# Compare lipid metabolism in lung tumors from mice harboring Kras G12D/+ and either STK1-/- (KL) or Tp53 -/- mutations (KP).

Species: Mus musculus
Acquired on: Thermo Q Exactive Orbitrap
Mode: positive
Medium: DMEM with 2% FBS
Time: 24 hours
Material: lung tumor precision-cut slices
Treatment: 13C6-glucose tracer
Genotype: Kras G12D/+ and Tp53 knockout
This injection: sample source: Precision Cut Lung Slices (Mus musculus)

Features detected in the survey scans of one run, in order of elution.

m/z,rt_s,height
950.720,929,9.6e5
960.805,929,9.1e5
697.589,929,8.8e5
702.676,930,1.5e6
684.665,930,1.0e6
676.624,930,8.6e5
626.523,930,6.3e5
880.769,931,6.7e5
966.755,931,2.9e6
787.746,931,1.3e6
671.629,931,6.8e5
625.519,932,1.1e6
656.674,933,6.0e6
676.741,933,1.2e6
668.619,933,1.2e6
660.687,933,2.1e6
670.721,933,1.9e6
674.642,933,1.8e6
1475.995,933,9.4e5
674.734,933,9.2e5
666.707,934,2.5e6
664.700,934,2.1e6
682.761,934,1.1e6
899.729,934,8.5e5
693.637,934,4.7e6
1493.022,934,1.4e6
678.748,934,1.2e6
847.679,934,6.8e5
696.686,935,3.5e6
577.519,935,2.1e6
573.488,935,1.2e6
633.582,935,8.9e5
946.727,935,7.1e5
950.808,936,4.4e6
1443.007,936,2.8e6
1425.981,936,2.4e6
897.695,936,1.2e6
1448.966,936,1.6e6
905.781,936,1.6e6
826.690,936,1.2e6
827.753,936,9.6e5
847.756,936,7.9e5
887.791,937,1.3e6
742.650,937,3.2e6
591.571,937,2.3e6
953.757,937,1.2e6
898.699,937,9.2e5
631.564,937,7.0e5
977.757,938,2.5e6
975.811,938,2.0e6
1447.963,938,1.5e6
957.849,938,1.4e6
1445.014,938,1.2e6
916.797,938,8.0e5
824.744,938,1.3e6
901.768,938,6.7e5
626.608,939,4.2e6
914.793,939,2.4e6
609.582,939,2.4e6
857.749,939,2.3e6
951.810,939,1.1e6
1518.026,939,6.8e5
743.653,940,2.0e6
592.575,940,1.0e6
1708.464,940,7.7e5
578.523,940,7.7e5
855.744,941,1.2e6
876.782,942,3.7e6
1055.298,942,2.6e6
903.786,942,2.2e6
686.642,942,8.9e5
1727.508,942,8.6e5
979.765,942,7.1e5
856.747,942,7.8e5
898.759,943,6.5e5
893.700,944,6.6e6
902.782,944,3.2e6
1054.297,944,2.8e6
933.788,944,2.6e6
886.787,944,2.2e6
915.795,944,1.7e6
1783.483,944,9.8e5
1031.883,944,8.4e5
782.569,944,8.4e5
783.719,944,8.2e5
1002.761,944,7.9e5
1778.527,944,6.8e5
925.737,944,1.3e6
1732.463,944,1.1e6
943.715,945,3.8e6
694.638,945,1.2e6
894.703,945,4.1e6
964.807,945,1.4e6
1728.510,945,1.2e6
1001.756,945,9.0e5
1709.466,945,8.6e5
934.789,946,1.7e6
880.736,946,1.3e6
690.676,946,1.8e6
930.752,946,1.5e6
